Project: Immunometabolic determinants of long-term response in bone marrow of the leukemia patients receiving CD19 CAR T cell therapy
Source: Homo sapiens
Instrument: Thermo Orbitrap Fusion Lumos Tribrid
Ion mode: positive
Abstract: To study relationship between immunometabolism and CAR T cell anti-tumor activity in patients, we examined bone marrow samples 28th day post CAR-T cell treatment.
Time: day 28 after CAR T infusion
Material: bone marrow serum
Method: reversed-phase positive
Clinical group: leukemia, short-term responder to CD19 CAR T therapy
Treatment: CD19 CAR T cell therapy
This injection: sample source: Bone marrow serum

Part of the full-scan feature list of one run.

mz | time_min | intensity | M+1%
224.988 | 13.20 | 6.0e5 | -
178.289 | 13.21 | 2.6e6 | -
591.262 | 13.21 | 1.9e6 | 44
459.248 | 13.21 | 7.2e5 | -
991.671 | 13.22 | 4.1e6 | 62
525.374 | 13.22 | 2.6e6 | -
499.348 | 13.22 | 2.2e6 | -
702.563 | 13.22 | 1.3e6 | -
130.522 | 13.22 | 1.1e6 | -
520.339 | 13.22 | 1.1e6 | -
195.993 | 13.23 | 3.2e6 | -
125.964 | 13.24 | 1.3e6 | -
154.967 | 13.27 | 1.8e6 | -
540.304 | 13.28 | 1.1e6 | -
126.972 | 13.29 | 4.1e6 | -
173.030 | 13.29 | 1.2e6 | -
520.340 | 13.29 | 8.0e5 | -
147.031 | 13.30 | 2.8e6 | -
167.999 | 13.30 | 1.7e6 | -
149.988 | 13.30 | 1.4e6 | -
132.004 | 13.31 | 2.2e6 | -
150.014 | 13.31 | 9.8e5 | -
101.011 | 13.32 | 7.3e5 | -
290.141 | 13.34 | 8.7e5 | -
289.642 | 13.37 | 1.1e6 | -
280.655 | 13.38 | 1.0e6 | 39
295.643 | 13.38 | 7.7e5 | -
596.264 | 13.38 | 7.5e5 | -
296.147 | 13.39 | 2.8e6 | 30
288.641 | 13.40 | 2.6e6 | -
595.257 | 13.40 | 6.9e5 | -
145.035 | 13.41 | 3.3e6 | -
289.143 | 13.44 | 7.3e5 | -
110.522 | 13.45 | 8.3e5 | -
288.137 | 13.45 | 7.1e5 | -
100.510 | 13.48 | 4.3e6 | -
130.966 | 13.48 | 2.2e6 | -
111.968 | 13.48 | 2.1e6 | -
152.995 | 13.49 | 9.9e5 | -
111.984 | 13.50 | 2.6e6 | -
287.889 | 13.50 | 1.3e6 | -
111.522 | 13.51 | 7.8e5 | -
149.956 | 13.52 | 9.8e5 | -
139.963 | 13.52 | 9.0e5 | -
180.990 | 13.52 | 6.0e5 | -
111.968 | 13.54 | 2.2e6 | -
131.974 | 13.54 | 1.3e6 | -
130.008 | 13.54 | 1.2e6 | -
172.977 | 13.55 | 4.5e6 | 4
138.995 | 13.55 | 1.8e6 | -
159.969 | 13.55 | 1.4e6 | -
147.971 | 13.55 | 1.4e6 | -
114.971 | 13.55 | 1.1e6 | -
299.913 | 13.55 | 1.1e6 | -
304.892 | 13.55 | 1.1e6 | -
276.897 | 13.55 | 1.0e6 | -
127.967 | 13.55 | 7.8e5 | -
167.982 | 13.55 | 7.1e5 | -
100.510 | 13.56 | 4.0e6 | -
114.964 | 13.57 | 8.5e5 | -
126.955 | 13.57 | 7.0e5 | -
111.984 | 13.59 | 3.3e6 | -
139.982 | 13.59 | 1.1e6 | -
184.961 | 13.62 | 7.8e5 | -
115.964 | 13.64 | 2.1e6 | -
111.968 | 13.64 | 1.8e6 | -
259.894 | 13.64 | 7.5e5 | -
254.915 | 13.64 | 7.3e5 | -
130.008 | 13.65 | 1.2e6 | -
114.971 | 13.65 | 1.1e6 | -
239.889 | 13.65 | 5.9e5 | -
242.884 | 13.66 | 6.3e5 | -
126.972 | 13.69 | 2.3e6 | -
114.971 | 13.69 | 1.1e6 | -
111.984 | 13.70 | 2.5e6 | -
284.911 | 13.70 | 1.1e6 | -
283.911 | 13.71 | 9.1e5 | -
280.916 | 13.73 | 7.3e5 | -
172.956 | 13.79 | 1.7e6 | -
241.884 | 13.80 | 4.5e6 | -
114.971 | 13.80 | 1.2e6 | -
148.977 | 13.80 | 7.5e5 | -
249.913 | 13.80 | 6.3e5 | -
370.835 | 13.80 | 5.8e5 | 19
354.841 | 13.81 | 9.3e5 | 26
331.885 | 13.81 | 7.1e5 | -
126.136 | 13.82 | 7.5e5 | -
217.105 | 13.82 | 6.0e5 | -
353.833 | 13.83 | 2.4e6 | -
253.908 | 13.83 | 1.1e6 | 13
285.909 | 13.83 | 7.6e5 | -
256.892 | 13.84 | 9.3e5 | -
266.938 | 13.84 | 8.8e5 | -
225.912 | 13.84 | 8.2e5 | -
429.734 | 13.84 | 6.4e5 | 31
286.882 | 13.85 | 1.5e6 | 14
112.018 | 13.89 | 1.1e6 | -
204.967 | 13.90 | 6.9e5 | -
111.968 | 13.91 | 1.2e6 | -
159.962 | 13.92 | 8.8e5 | -
116.962 | 13.92 | 8.1e5 | -
130.966 | 13.93 | 5.0e6 | -
111.984 | 13.93 | 2.7e6 | -
156.966 | 13.93 | 2.7e6 | -
176.972 | 13.93 | 2.1e6 | -
303.884 | 13.93 | 1.7e6 | -
275.889 | 13.93 | 6.9e5 | -
146.961 | 13.93 | 6.2e5 | -
110.020 | 13.94 | 1.3e6 | -
126.972 | 13.95 | 1.6e6 | -
199.988 | 13.96 | 3.0e6 | -
114.971 | 13.96 | 1.6e6 | -
115.964 | 13.96 | 1.2e6 | -
148.977 | 13.96 | 9.9e5 | -
111.968 | 13.97 | 9.8e5 | -
111.984 | 13.98 | 2.5e6 | 4
236.939 | 13.98 | 2.1e6 | -
125.986 | 13.98 | 1.6e6 | -
140.982 | 13.98 | 7.3e5 | -
116.962 | 13.98 | 7.0e5 | -
138.986 | 13.99 | 8.8e5 | -
171.993 | 14.01 | 3.3e6 | -
200.972 | 14.01 | 1.5e6 | -
111.984 | 14.03 | 2.2e6 | -
111.020 | 14.03 | 1.7e6 | -
143.040 | 14.03 | 1.5e6 | -
148.977 | 14.03 | 8.9e5 | -
115.964 | 14.04 | 1.1e6 | -
138.986 | 14.04 | 8.9e5 | -
130.008 | 14.06 | 1.3e6 | -
114.971 | 14.08 | 1.4e6 | -
126.136 | 14.08 | 7.6e5 | -
112.018 | 14.09 | 6.6e5 | -
148.977 | 14.10 | 9.3e5 | -
116.962 | 14.10 | 6.7e5 | -
111.968 | 14.11 | 8.4e5 | -
130.008 | 14.13 | 1.3e6 | -
114.971 | 14.14 | 1.5e6 | -
188.998 | 14.14 | 7.5e5 | -
162.002 | 14.14 | 6.7e5 | -
125.986 | 14.14 | 1.7e6 | -
143.040 | 14.14 | 1.5e6 | -
161.003 | 14.14 | 6.7e5 | -
164.994 | 14.15 | 1.5e6 | 5
189.997 | 14.19 | 6.6e5 | -
130.008 | 14.21 | 1.3e6 | -
126.136 | 14.21 | 6.8e5 | -
192.990 | 14.21 | 6.3e5 | -
139.988 | 14.22 | 1.4e6 | -
140.982 | 14.22 | 1.2e6 | -
139.988 | 14.25 | 1.4e6 | -
111.968 | 14.26 | 7.5e5 | -
153.998 | 14.27 | 1.5e6 | -
143.040 | 14.27 | 1.3e6 | -
114.971 | 14.27 | 1.3e6 | -
120.024 | 14.34 | 6.0e5 | -
125.986 | 14.37 | 1.5e6 | -
130.008 | 14.37 | 1.3e6 | -
138.986 | 14.41 | 1.8e6 | -
139.987 | 14.41 | 1.4e6 | -
130.008 | 14.41 | 1.3e6 | -
114.971 | 14.41 | 1.2e6 | -
149.966 | 14.41 | 1.1e6 | -
271.873 | 14.41 | 6.5e5 | -
140.982 | 14.43 | 1.5e6 | -
111.968 | 14.43 | 6.1e5 | -
143.040 | 14.44 | 1.3e6 | -
120.024 | 14.44 | 6.6e5 | -
139.987 | 14.45 | 1.3e6 | -
125.986 | 14.48 | 1.5e6 | -
130.008 | 14.48 | 1.3e6 | -
120.024 | 14.48 | 6.5e5 | -
139.987 | 14.50 | 1.1e6 | -
158.003 | 14.54 | 3.1e6 | -
169.977 | 14.54 | 2.8e6 | -
116.966 | 14.54 | 5.8e5 | -
143.040 | 14.55 | 1.2e6 | -
126.136 | 14.57 | 7.6e5 | -
139.987 | 14.59 | 1.1e6 | 9
114.971 | 14.62 | 1.1e6 | -
126.136 | 14.62 | 7.0e5 | -
125.986 | 14.65 | 1.6e6 | -
126.972 | 14.67 | 7.0e5 | -
140.982 | 14.69 | 1.8e6 | -
114.971 | 14.70 | 1.1e6 | -
120.024 | 14.70 | 7.0e5 | -
138.986 | 14.75 | 2.2e6 | -
140.982 | 14.75 | 1.8e6 | -
181.993 | 14.75 | 6.7e5 | -
162.998 | 14.79 | 4.1e6 | -
167.977 | 14.79 | 3.8e6 | -
125.986 | 14.79 | 1.7e6 | 4
130.008 | 14.79 | 1.5e6 | -
217.960 | 14.79 | 9.9e5 | -
120.024 | 14.79 | 7.4e5 | -
102.013 | 14.79 | 6.2e5 | -
158.003 | 14.83 | 3.0e6 | -
130.008 | 14.85 | 1.4e6 | -
125.986 | 14.87 | 1.5e6 | -
141.978 | 14.89 | 2.8e6 | -
138.986 | 14.89 | 2.3e6 | 3
116.966 | 14.89 | 1.0e6 | -
195.123 | 14.90 | 1.9e6 | 8
239.149 | 14.90 | 7.4e5 | -
143.034 | 14.90 | 6.3e5 | 7
